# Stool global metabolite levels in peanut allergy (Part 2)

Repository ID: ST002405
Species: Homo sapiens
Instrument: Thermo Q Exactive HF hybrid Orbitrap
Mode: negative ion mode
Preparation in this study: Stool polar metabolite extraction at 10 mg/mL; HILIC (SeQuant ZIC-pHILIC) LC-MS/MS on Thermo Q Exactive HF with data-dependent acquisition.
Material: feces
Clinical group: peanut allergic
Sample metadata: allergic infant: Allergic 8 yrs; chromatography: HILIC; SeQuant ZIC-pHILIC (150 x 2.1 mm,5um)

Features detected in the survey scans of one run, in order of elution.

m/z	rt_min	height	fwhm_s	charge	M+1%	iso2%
137.1031	0.13	4.8e4	7	-	-	-
154.0866	0.13	4.8e4	5	-	-	-
129.0180	0.13	4.7e4	7	-	-	-
170.0815	0.13	4.5e4	7	-	-	-
141.0660	0.13	4.4e4	7	-	-	-
166.0980	0.13	4.3e4	12	-	-	-
210.0879	0.13	4.3e4	7	-	-	-
151.0505	0.13	4.3e4	5	-	-	-
279.2329	0.13	4.2e4	7	-	-	-
169.0862	0.13	4.1e4	7	-	-	-
241.2168	0.13	4.0e4	5	-	-	-
171.1130	0.13	4.0e4	7	-	-	-
185.1174	0.13	3.9e4	7	-	-	-
182.0450	0.13	3.8e4	12	-	-	-
82.0286	0.13	3.8e4	7	-	-	-
173.0449	0.13	3.8e4	5	-	-	-
142.0866	0.13	3.8e4	9	-	-	-
72.0079	0.13	3.8e4	23	-	-	-
199.1694	0.15	1.6e5	9	1	11	-
74.0236	0.15	1.5e5	11	-	-	-
146.0239	0.15	1.5e5	9	-	-	-
281.2482	0.15	1.2e5	13	1	18	-
149.0599	0.15	8.4e4	7	-	-	-
199.0756	0.15	7.8e4	7	-	-	-
239.0590	0.15	7.1e4	12	-	-	-
121.0396	0.15	6.0e4	7	-	-	-
171.0192	0.15	5.4e4	4	-	-	-
133.0860	0.15	5.0e4	12	-	-	-
118.0500	0.15	4.9e4	7	-	-	-
193.0711	0.15	4.7e4	12	-	-	-
169.0971	0.15	4.7e4	7	-	-	-
185.1536	0.15	4.0e4	9	-	-	-
162.0549	0.15	3.9e4	9	-	-	-
168.0659	0.15	3.9e4	7	-	-	-
103.9977	0.15	3.7e4	9	-	-	-
110.0714	0.17	1.4e5	13	-	-	-
93.0002	0.17	1.2e5	16	-	-	-
128.0709	0.17	8.1e4	12	-	-	-
86.0236	0.17	6.8e4	20	-	-	-
136.0396	0.17	5.8e4	10	-	-	-
141.0545	0.17	4.0e4	11	-	-	-
127.0502	0.17	3.9e4	12	-	-	-
89.0078	0.23	1.9e5	9	-	-	-
112.0396	0.23	4.2e4	25	-	-	-
152.0823	0.28	8.9e4	24	-	-	-
117.0549	0.28	6.8e4	12	-	-	-
89.0385	0.30	1.6e5	14	-	-	-
100.0394	0.30	5.9e4	12	-	-	-
128.0709	0.30	4.9e4	9	-	-	-
134.0465	0.30	4.5e4	12	-	-	-
131.0900	0.30	4.4e4	9	-	-	-
89.0390	0.34	1.2e5	8	-	-	-
93.0178	0.34	3.9e4	13	-	-	-
110.0715	0.36	9.2e4	14	-	-	-
86.0237	0.43	4.2e4	79	-	-	-
135.0445	0.43	4.1e4	21	-	-	-
114.9355	0.45	4.1e4	21	-	-	-
163.0610	0.47	3.9e4	21	-	-	-
235.1699	0.49	7.1e4	151	-	-	-
100.0394	0.49	4.2e4	21	-	-	-
89.0080	0.51	7.4e4	8	-	-	-
129.0914	0.51	4.1e4	22	-	-	-
95.9791	0.51	3.8e4	22	-	-	-
138.0554	0.54	3.8e4	25	-	-	-
103.0392	0.56	3.8e4	13	-	-	-
107.0355	0.58	4.1e4	27	-	-	-
92.0243	0.58	3.9e4	30	-	-	-
89.0078	0.73	4.2e4	7	-	-	-
128.0346	0.77	3.9e4	14	-	-	-
114.9355	0.84	3.9e4	26	-	-	-
128.0346	0.95	3.8e4	12	-	-	-
102.0551	0.97	6.2e4	33	-	-	-
103.9980	1.04	4.2e4	8	-	-	-
89.0080	1.08	5.1e4	11	-	-	-
89.0382	1.08	3.7e4	7	-	-	-
114.9355	1.12	3.7e4	11	-	-	-
109.0398	1.17	6.3e4	63	-	-	-
92.0243	1.17	4.8e4	103	-	-	-
103.9979	1.17	4.4e4	25	-	-	-
98.0237	1.19	1.1e5	87	-	-	-
107.0354	1.19	4.3e4	14	-	-	-
95.9791	1.21	4.3e4	32	-	-	-
115.0392	1.23	5.1e4	28	-	-	-
89.0082	1.23	5.0e4	23	-	-	-
334.8960	1.30	8.8e4	140	-	-	-
103.9980	1.30	5.4e4	44	-	-	-
125.0348	1.30	4.6e4	44	-	-	-
91.0388	1.35	6.3e4	42	-	-	-
89.0382	1.37	4.8e4	12	-	-	-
129.0549	1.39	5.6e4	30	-	-	-
136.0760	1.39	5.2e4	40	-	-	-
107.0354	1.45	4.8e4	19	-	-	-
102.0550	1.48	4.1e4	14	-	-	-
115.0392	1.55	5.2e4	69	-	-	-
125.0350	1.55	4.2e4	39	-	-	-
89.0386	1.69	4.8e4	22	-	-	-
114.9354	1.69	4.3e4	12	-	-	-
228.9316	1.73	2.5e5	134	-	-	-
400.8676	1.75	8.3e4	140	-	-	-
92.0206	1.75	7.5e4	138	-	-	-
129.0549	1.75	5.1e4	42	-	-	-
91.0388	1.86	5.6e4	32	-	-	-
162.9595	1.97	1.6e5	144	-	-	-
89.0083	1.97	4.8e4	49	-	-	-
114.9355	1.97	4.7e4	12	-	-	-
90.9703	2.00	8.5e4	126	-	-	-
101.0234	2.02	7.7e4	17	-	-	-
93.0178	2.04	3.8e4	36	-	-	-
101.9798	2.08	3.8e4	30	-	-	-
272.9216	2.11	6.2e4	136	-	-	-
114.0551	2.11	4.2e4	16	-	-	-
105.9350	2.11	4.1e4	36	-	-	-
103.9980	2.15	5.8e4	25	-	-	-
102.0551	2.15	4.1e4	16	-	-	-
93.0003	2.17	4.8e4	30	-	-	-
114.9354	2.17	4.1e4	17	-	-	-
294.9034	2.19	1.4e5	138	-	-	-
80.0107	2.22	7.0e4	34	-	-	-
89.0386	2.22	4.5e4	33	-	-	-
83.0240	2.28	7.6e4	16	-	-	-
114.0551	2.28	3.9e4	12	-	-	-
93.0003	2.33	4.5e4	15	-	-	-
93.0178	2.33	4.5e4	16	-	-	-
169.0976	2.35	4.9e4	145	-	-	-
109.0398	2.35	4.7e4	30	-	-	-
91.0389	2.37	6.0e4	25	-	-	-
103.9980	2.37	5.5e4	23	-	-	-
95.9791	2.37	4.2e4	21	-	-	-
122.9667	2.39	2.5e5	123	-	-	-
184.9675	2.42	1.3e5	118	-	-	-
172.9574	2.42	4.2e4	132	-	-	-
115.0755	2.44	1.7e5	128	-	-	-
114.9355	2.44	4.5e4	11	-	-	-
74.9897	2.46	6.4e4	111	-	-	-
129.0913	2.46	4.1e4	33	-	-	-
109.0398	2.48	4.4e4	15	-	-	-
89.0387	2.55	3.7e4	13	-	-	-
123.9013	2.57	4.2e4	18	-	-	-
114.0552	2.59	4.4e4	19	-	-	-
93.0002	2.59	4.3e4	11	-	-	-
602.4816	2.62	7.1e4	11	1	34	-
89.0079	2.62	4.3e4	5	-	-	-
493.3358	2.65	1.5e5	8	1	17	-
744.5229	2.65	1.3e5	9	1	51	-
630.4773	2.65	9.5e4	9	-	-	-
746.5384	2.65	9.0e4	11	1	40	-
575.4691	2.65	8.9e4	10	-	-	-
708.5197	2.65	7.6e4	6	1	28	-
736.5181	2.65	7.1e4	7	-	-	-
617.4648	2.65	6.2e4	7	-	-	-
463.2880	2.65	6.1e4	5	-	-	-
300.1407	2.65	5.2e4	5	-	-	-
742.5093	2.65	5.0e4	6	-	-	-
691.4909	2.65	4.5e4	7	-	-	-
468.4136	2.65	4.4e4	7	-	-	-
279.7350	2.67	2.5e5	21	-	-	-
710.5355	2.67	1.9e5	10	1	47	-
441.3584	2.67	1.7e5	12	-	-	-
627.4980	2.67	1.5e5	10	-	-	-
762.5337	2.67	1.5e5	10	-	-	-
421.3322	2.67	1.3e5	10	-	-	-
527.3036	2.67	1.1e5	8	-	-	-
571.4739	2.67	9.8e4	8	-	-	-
479.3205	2.67	8.6e4	6	-	-	-
686.5351	2.67	8.6e4	8	-	-	-
560.4347	2.67	8.0e4	8	-	-	-
576.4712	2.67	7.6e4	5	-	-	-
285.2330	2.67	7.5e4	5	-	-	-
631.4942	2.67	7.1e4	6	-	-	-
428.3163	2.69	2.6e5	20	-	-	-
657.5457	2.69	2.2e5	10	1	57	-
337.3112	2.69	1.9e5	22	-	-	-
712.5524	2.69	1.8e5	10	-	-	-
673.5416	2.69	1.8e5	9	-	-	-
760.5182	2.69	1.7e5	10	1	59	-
651.4994	2.69	1.6e5	12	-	-	-
652.5025	2.69	1.4e5	5	-	-	-
763.5354	2.69	1.4e5	5	-	-	-
469.3891	2.69	1.2e5	8	-	-	-
353.2117	2.69	1.2e5	9	-	-	-
285.2146	2.73	2.9e5	20	-	-	-
559.4734	2.73	2.8e5	18	-	-	-
616.4609	2.73	2.7e5	14	-	-	-
327.2904	2.73	2.6e5	18	-	-	-
764.5487	2.73	2.4e5	7	-	-	-
426.3011	2.73	2.2e5	7	-	-	-
401.1996	2.73	2.1e5	9	-	-	-
380.3171	2.73	2.1e5	20	-	-	-
511.3092	2.73	2.0e5	9	-	-	-
396.3480	2.73	2.0e5	12	-	-	-
294.2200	2.76	2.9e5	21	-	-	-
300.3458	2.76	2.7e5	24	-	-	-
339.3259	2.76	2.5e5	12	-	-	-
107.8720	2.79	1.9e5	27	-	-	-
375.3265	2.79	1.6e5	19	-	-	-
96.2232	2.79	1.6e5	17	-	-	-
184.4730	2.79	1.6e5	13	-	-	-
77.9401	2.79	1.5e5	17	-	-	-
86.3602	2.82	1.5e5	13	-	-	-
397.2591	2.82	1.3e5	9	-	-	-
